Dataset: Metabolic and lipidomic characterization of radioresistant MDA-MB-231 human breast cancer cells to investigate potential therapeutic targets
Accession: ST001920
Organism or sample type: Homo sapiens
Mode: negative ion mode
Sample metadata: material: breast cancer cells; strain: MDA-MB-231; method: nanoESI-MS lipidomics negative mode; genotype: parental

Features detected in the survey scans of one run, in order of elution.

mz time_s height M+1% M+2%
833.5 47 4.0e3 - -
761.9 47 3.3e3 - -
600.1 47 3.0e3 - -
549.2 47 2.6e3 - -
789.4 47 5.8e3 - -
748.5 47 4.6e3 - -
508.7 47 4.3e3 - -
590.0 47 4.0e3 - -
831.8 47 3.8e3 - -
631.1 47 3.6e3 - -
746.5 47 3.2e3 - -
831.2 47 2.9e3 - -
634.9 47 2.6e3 66 -
820.4 47 2.6e3 - -
556.2 47 2.4e3 - -
558.9 47 6.3e3 - -
608.0 47 6.0e3 - -
863.8 47 4.9e3 - -
582.2 47 4.8e3 - -
1038.7 48 3.7e3 - -
858.6 48 3.4e3 - -
811.4 48 2.4e3 - -
534.2 48 5.0e3 - -
861.6 48 4.0e3 - -
783.9 48 3.8e3 - -
790.7 48 3.7e3 - -
615.1 48 3.2e3 - -
1041.5 48 3.1e3 - -
540.5 48 2.8e3 - -
596.9 48 2.7e3 - -
1065.4 48 2.6e3 - -
1060.8 48 2.6e3 - -
785.0 48 5.5e3 - -
568.2 48 4.9e3 - -
588.4 48 4.2e3 - -
832.3 48 3.5e3 - -
633.9 48 2.7e3 - -
534.6 48 6.3e3 - -
790.4 48 4.3e3 - -
806.6 48 4.1e3 - -
